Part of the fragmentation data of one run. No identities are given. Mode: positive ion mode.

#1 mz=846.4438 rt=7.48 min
m_z = [183.1007,195.1039,196.1101,197.1181,198.1189,211.1315,461.2683];
I = [0.05,0.04,0.11,1.00,0.15,0.05,0.05];

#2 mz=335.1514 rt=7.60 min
m_z = [131.0004,140.9836,142.9807,144.9957,146.9977,148.9899,149.0122,150.9822,151.0070,152.9836,153.0215,153.9924,155.0011,157.0143,159.0028,160.9894,161.0100,165.0024,166.9980,170.9950,174.9904,177.0216,179.0388,181.0139,183.0009,183.0285,185.0097,187.0068,189.0031,191.0008,201.0083,203.0205,207.0284,209.0071,235.0652,317.1754];
I = [0.69,0.86,0.27,0.26,0.22,0.27,0.39,0.19,0.28,0.17,0.31,0.44,0.32,0.42,0.17,0.19,0.48,0.26,0.38,0.30,1.00,0.35,0.18,0.26,0.22,0.29,0.80,0.28,0.72,0.23,0.19,0.23,0.20,0.24,0.18,0.31];

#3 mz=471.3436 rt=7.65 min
m_z = [151.0746,152.0783,153.0819,157.0282,165.9757,182.0957,183.1030,184.1039,195.1041,197.1172,198.0844,199.0986,252.0809,321.2751,322.2791,471.3433];
I = [0.02,0.04,0.02,0.02,0.01,0.03,0.26,0.01,0.02,0.05,0.02,0.02,0.02,0.34,0.09,1.00];

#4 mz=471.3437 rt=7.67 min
m_z = [167.0308,182.0952,183.1033,184.1049,197.1194,201.0172,211.1322,321.2747,322.2820,380.7694,471.3458];
I = [0.04,0.07,1.00,0.13,0.26,0.05,0.07,0.27,0.07,0.05,0.32];

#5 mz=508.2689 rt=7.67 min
m_z = [104.1088,135.1148,183.1039,192.0486,193.0520,211.1342,220.1110,221.1165,234.1268,235.1343,236.1402,247.9456,369.3343,488.3185,505.3393,508.2673];
I = [0.04,0.05,0.05,0.55,0.07,0.21,0.08,0.08,0.07,1.00,0.58,0.04,0.09,0.08,0.08,0.71];

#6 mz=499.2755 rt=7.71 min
m_z = [197.1177,198.1217,210.1260,211.1337,212.1366,482.2544,483.2575];
I = [0.36,0.06,0.16,1.00,0.15,0.16,0.05];

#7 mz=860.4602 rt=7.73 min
m_z = [210.1275,211.1337,212.1369];
I = [0.10,1.00,0.17];

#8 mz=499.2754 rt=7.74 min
m_z = [196.1107,197.1178,198.1216,210.1267,211.1333,212.1368,482.2542,483.2585];
I = [0.05,0.39,0.06,0.18,1.00,0.15,0.17,0.05];

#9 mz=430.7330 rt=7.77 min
m_z = [210.1268,211.1337,212.1372,234.0900,235.0970,236.1013];
I = [0.11,1.00,0.15,0.05,0.54,0.09];

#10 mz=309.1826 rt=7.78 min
m_z = [195.1024,196.1104,197.1175,198.1205,210.1280,211.1332,212.1369,264.1254,265.1320,266.1377,277.0965,296.1509];
I = [0.04,0.30,1.00,0.11,0.14,0.77,0.16,0.07,0.49,0.09,0.05,0.06];

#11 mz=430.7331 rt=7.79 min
m_z = [197.1177,210.1267,211.1335,212.1375,234.0913,235.0972,236.1002,345.1701];
I = [0.05,0.10,1.00,0.16,0.04,0.49,0.10,0.13];

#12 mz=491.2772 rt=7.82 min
m_z = [197.1184,210.1292,211.1332,212.1375,273.1727,335.2111,336.2144];
I = [0.04,0.09,1.00,0.09,0.05,0.61,0.18];

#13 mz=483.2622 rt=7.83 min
m_z = [119.0267,119.0434,124.1377,131.0019,141.0015,157.0984,165.0890,187.1471,194.0959,195.0939,196.1103,197.1187,197.1885,198.1212,207.1058,207.9135,210.1339,211.1333,212.1411,221.1202,223.9034,224.0705,235.1355,245.0027,257.1844,275.0315,276.9312,319.1758,324.2437,347.7158,399.1650,422.2357,447.0984,481.2620,481.3722,483.2615];
I = [0.08,0.08,0.07,0.07,0.09,0.07,0.09,0.07,0.07,0.07,0.22,0.99,0.08,0.11,0.08,0.09,0.15,1.00,0.12,0.08,0.07,0.08,0.07,0.07,0.07,0.07,0.07,0.08,0.08,0.07,0.08,0.07,0.08,0.08,0.07,0.21];

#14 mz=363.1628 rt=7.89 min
m_z = [130.9986,132.9949,140.9857,141.9868,142.9818,149.0104,150.9804,151.0042,153.9926,154.9995,157.0134,159.0119,160.9913,161.0133,163.0085,167.0016,168.9974,169.0153,170.9935,174.9889,177.0217,181.0141,183.0011,185.0119,186.9919,189.0049,191.0045,193.0106,201.0097,203.0194,205.0156,209.0145,215.0228,223.0281,229.0430,343.1935];
I = [0.65,0.57,1.00,0.27,0.59,0.50,0.28,0.29,0.64,0.44,0.29,0.28,0.23,0.36,0.24,0.47,0.48,0.47,0.46,0.38,0.62,0.26,0.25,0.65,0.34,0.62,0.29,0.30,0.32,0.28,0.34,0.36,0.30,0.37,0.27,0.28];

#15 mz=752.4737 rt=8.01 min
m_z = [183.1019,307.2296,479.3362,579.3599,580.3643,581.3665,582.3740];
I = [0.04,0.05,0.04,0.08,1.00,0.35,0.11];

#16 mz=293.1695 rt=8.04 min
m_z = [136.9535,185.0542,196.1104,197.1183,198.1194,210.1290,211.1335,212.1418,213.1402,250.1065,264.1227];
I = [0.05,0.05,0.36,1.00,0.18,0.08,0.18,0.07,0.06,0.05,0.13];

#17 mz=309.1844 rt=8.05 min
m_z = [196.1118,197.1180,198.1201,210.1272,211.1328,212.1379,250.1087,263.1185,264.1259,265.1333,266.1346];
I = [0.40,1.00,0.15,0.12,0.57,0.12,0.06,0.04,0.16,0.16,0.05];

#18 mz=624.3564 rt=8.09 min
m_z = [211.1338,477.9888,540.0055,622.0292];
I = [0.19,0.06,0.14,1.00];

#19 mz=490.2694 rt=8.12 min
m_z = [197.1180,210.1276,211.1333,212.1371,353.7015,354.2028,412.1763,482.2544];
I = [0.13,0.09,1.00,0.16,0.30,0.09,0.05,0.07];

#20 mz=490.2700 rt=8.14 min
m_z = [197.1177,210.1261,211.1334,212.1374,353.7019,354.2030,412.1759,482.2530];
I = [0.15,0.12,1.00,0.16,0.18,0.08,0.05,0.10];

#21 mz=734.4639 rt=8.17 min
m_z = [95.0886,147.1158,161.1284,177.0761,177.1252,182.0963,183.1020,184.0746,184.1090,185.1181,211.1296,233.2270,243.2063,253.1400,261.2191,262.2246,267.1973,295.1942,321.2058,323.2194,333.2014,361.2357,362.2412,374.2466,375.2520,376.2568,390.2724,432.3253,444.3254,445.3304,446.3357,447.3363,734.4642];
I = [0.04,0.04,0.04,0.05,0.05,0.13,1.00,0.15,0.13,0.49,0.07,0.05,0.08,0.04,0.13,0.05,0.06,0.04,0.06,0.04,0.04,0.07,0.05,0.08,0.12,0.06,0.04,0.04,0.08,0.85,0.23,0.07,0.10];

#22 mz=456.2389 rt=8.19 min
m_z = [181.0892,182.0988,183.1032,184.1031,199.0718];
I = [0.13,0.11,1.00,0.14,0.07];

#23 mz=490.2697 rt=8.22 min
m_z = [197.1175,210.1270,211.1333,212.1369,353.7015,354.2038,436.2485];
I = [0.07,0.11,1.00,0.16,0.14,0.07,0.06];

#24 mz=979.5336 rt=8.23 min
m_z = [210.1281,211.1335,212.1373,705.3907,706.3965,707.3976];
I = [0.12,1.00,0.16,0.06,0.28,0.12];

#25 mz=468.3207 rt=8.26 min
m_z = [151.0752,152.0784,172.0501,173.0567,183.1033,187.0366,190.0620,197.1157,213.0877,214.0984,319.2592,320.2636,468.3206];
I = [0.02,0.01,0.07,0.05,0.01,0.02,0.01,0.02,0.05,0.01,0.25,0.05,1.00];

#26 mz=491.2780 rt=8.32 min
m_z = [105.0363,122.1083,152.9964,157.0161,162.9775,169.0254,183.1029,191.9945,195.1047,196.1131,197.1208,210.1258,211.1332,212.1385,217.0135,219.2066,229.1614,234.1282,241.9078,244.0798,253.9263,320.2317,489.3589];
I = [0.06,0.04,0.04,0.04,0.05,0.05,0.14,0.05,0.06,0.05,0.04,0.13,1.00,0.15,0.04,0.04,0.04,0.04,0.04,0.05,0.04,0.04,0.05];

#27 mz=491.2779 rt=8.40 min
m_z = [197.1161,210.1263,211.1333,212.1363];
I = [0.04,0.30,1.00,0.15];

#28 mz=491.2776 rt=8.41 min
m_z = [195.1035,197.1178,210.1258,211.1334,212.1364,482.2617];
I = [0.05,0.11,0.34,1.00,0.21,0.05];

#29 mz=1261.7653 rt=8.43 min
m_z = [138.0560,144.0659,168.0640,186.0760,204.0854,205.0953,366.1399,367.1463,554.5123,572.5258];
I = [0.07,0.06,0.08,0.30,0.69,0.08,1.00,0.25,0.05,0.05];

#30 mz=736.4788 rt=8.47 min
m_z = [182.0970,183.1018,184.0746,184.1068,185.1179,197.1175,309.2039,446.3368,447.3464,448.3511,449.3540,718.4677,719.4648];
I = [0.08,1.00,0.05,0.19,0.36,0.05,0.05,0.04,0.73,0.19,0.05,0.11,0.06];

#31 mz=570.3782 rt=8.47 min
m_z = [196.1101,197.1184,198.1211,210.1284,211.1331,212.1367,570.3796];
I = [0.07,0.45,0.06,0.09,1.00,0.19,0.42];

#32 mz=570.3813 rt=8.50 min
m_z = [197.1176,198.1228,210.1284,211.1335,212.1353,570.3798];
I = [0.42,0.09,0.09,1.00,0.14,0.24];

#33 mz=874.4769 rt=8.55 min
m_z = [210.1268,211.1338,212.1372];
I = [0.11,1.00,0.14];

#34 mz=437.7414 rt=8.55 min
m_z = [207.1038,210.1275,211.1338,212.1351,234.0918,235.0969,236.1003,237.1099];
I = [0.08,0.13,1.00,0.18,0.06,0.59,0.07,0.04];

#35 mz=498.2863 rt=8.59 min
m_z = [210.1268,211.1348,212.1351,335.2094];
I = [0.05,1.00,0.20,0.21];

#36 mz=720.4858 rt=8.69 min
m_z = [136.0776,139.1151,145.0831,165.0872,184.0685,184.1058,204.0614,207.1020,211.1294,217.0832,233.1251,235.0923,235.1326,264.0647,272.9758,273.0393,311.9575,335.1493,381.0168,388.1783,420.2854,430.3454,431.3550,432.3564,433.3471,444.2444,497.9032,522.2418,524.2585,566.1084,584.1449,624.1855,638.4204,664.2138,718.4738,720.4832];
I = [0.02,0.02,0.02,0.02,0.04,0.02,0.02,0.04,0.08,0.02,0.03,0.03,0.04,0.02,0.02,0.02,0.02,0.02,0.02,0.02,0.02,0.06,0.18,0.07,0.02,0.03,0.02,0.04,0.04,0.02,0.02,0.02,0.02,0.02,0.06,1.00];

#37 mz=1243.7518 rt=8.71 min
m_z = [144.0654,186.0755,204.0870,366.1393,367.1421,518.4907,536.5016];
I = [0.05,0.33,0.52,1.00,0.14,0.05,0.07];

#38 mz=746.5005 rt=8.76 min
m_z = [109.1013,126.0217,139.1154,171.0237,184.1017,190.9000,196.1125,203.1813,207.1432,209.1156,210.1255,211.1329,212.1367,223.1669,234.1257,280.8362,296.9314,353.7762,363.2547,395.2648,413.2953,448.0938,457.3625,458.3681,459.4002,463.0801,514.1162,551.8817,575.4313,626.0146,631.1344,665.4885,731.9277,743.4834,744.4919,746.5013];
I = [0.03,0.03,0.03,0.04,0.03,0.03,0.04,0.04,0.04,0.04,0.06,0.13,0.05,0.06,0.03,0.03,0.03,0.04,0.03,0.03,0.04,0.04,0.13,0.05,0.04,0.03,0.03,0.03,0.03,0.03,0.04,0.03,0.03,0.03,0.08,1.00];

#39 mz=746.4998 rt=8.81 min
m_z = [125.0960,133.0990,146.0690,170.9786,177.0826,183.1028,184.0755,191.9930,193.1172,196.1084,197.1187,198.1216,204.0907,208.0997,211.1326,212.1038,215.1555,235.1294,285.8966,339.0648,357.7430,378.2566,395.9523,411.9446,457.3723,458.3719,462.3677,468.3777,505.1905,512.2373,608.2206,629.2382,637.3487,675.8641,744.4990,746.4979];
I = [0.09,0.06,0.04,0.04,0.04,0.20,0.05,0.05,0.05,0.04,0.13,0.07,0.06,0.04,0.16,0.04,0.05,0.04,0.05,0.04,0.06,0.04,0.04,0.04,0.20,0.06,0.05,0.04,0.05,0.07,0.05,0.05,0.04,0.04,0.06,1.00];

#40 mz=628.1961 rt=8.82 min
m_z = [133.0976,167.0542,183.1080,207.0328,211.1327,212.1420,223.0632,224.0642,225.0443,226.0449,227.0278,266.9999,268.9803,281.0495,285.0072,287.0143,297.0778,298.0839,299.0605,300.0640,301.0604,303.0233,341.0150,342.9957,355.0684,356.0715,357.0685,359.0298,360.0232,371.0995,372.1068,373.0774,374.0865,429.0857,431.0966,445.1246];
I = [0.06,0.12,0.04,0.10,0.13,0.05,0.81,0.17,0.42,0.15,0.04,0.15,0.04,0.18,0.42,0.07,0.04,0.06,0.67,0.22,0.14,0.16,0.11,0.06,1.00,0.35,0.13,0.40,0.10,0.27,0.09,0.10,0.05,0.07,0.04,0.05];

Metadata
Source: Mus musculus
Mass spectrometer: impact
Sample: method: C18 RP-UHPLC, Bruker Maxis Impact, positive ESI; extract: methanol-water (1:1); health: healthy; material: caecum tissue
Study: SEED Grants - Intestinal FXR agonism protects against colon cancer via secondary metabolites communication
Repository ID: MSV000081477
